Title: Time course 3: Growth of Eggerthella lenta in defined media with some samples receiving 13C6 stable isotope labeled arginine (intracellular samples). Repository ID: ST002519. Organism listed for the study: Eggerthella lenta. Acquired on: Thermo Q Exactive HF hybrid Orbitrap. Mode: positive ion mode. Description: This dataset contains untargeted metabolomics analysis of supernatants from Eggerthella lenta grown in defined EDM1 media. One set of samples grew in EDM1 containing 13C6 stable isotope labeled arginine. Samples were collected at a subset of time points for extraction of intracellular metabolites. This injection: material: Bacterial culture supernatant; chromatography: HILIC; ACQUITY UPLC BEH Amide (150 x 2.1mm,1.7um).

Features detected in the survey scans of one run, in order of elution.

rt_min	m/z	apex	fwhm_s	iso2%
11.31	231.1057	1.1e5	6	-
11.31	200.1640	4.4e4	5	-
11.31	148.1121	4.4e4	23	-
11.31	234.9562	4.2e4	10	-
11.32	84.0445	1.5e5	42	-
11.32	214.1377	6.7e4	16	-
11.32	158.0195	5.7e4	7	-
11.34	214.0291	2.7e5	3	-
11.35	84.0809	1.6e5	33	-
11.35	78.0422	6.8e4	4	-
11.35	159.0266	5.7e4	10	-
11.35	220.8916	4.5e4	11	-
11.37	95.0492	6.5e5	4	-
11.37	86.0601	3.4e5	4	-
11.37	214.1447	2.9e5	7	-
11.37	70.0652	2.7e5	3	-
11.37	105.0700	1.8e5	62	-
11.37	171.1128	4.3e4	63	-
11.38	131.1180	2.7e5	96	-
11.38	120.0656	2.5e5	18	-
11.38	215.1051	1.3e5	7	-
11.39	214.0705	4.3e5	3	-
11.39	105.0448	2.4e5	7	-
11.39	214.0597	1.4e5	12	-
11.39	214.0548	1.4e5	14	-
11.39	197.1680	8.5e4	27	-
11.39	119.0856	6.8e4	5	-
11.40	214.1503	2.2e5	6	-
11.40	215.0807	1.0e5	5	-
11.40	220.1706	4.4e4	15	-
11.40	140.9972	4.3e4	14	-
11.43	214.1226	9.7e4	5	-
11.43	198.1961	7.2e4	7	-
11.44	90.0550	4.4e5	5	-
11.44	214.0312	3.7e5	9	-
11.44	86.0601	3.6e5	7	-
11.44	74.0601	2.7e5	10	-
11.44	88.0758	2.5e5	38	-
11.44	196.1204	5.9e4	24	-
11.45	60.0446	4.9e5	14	-
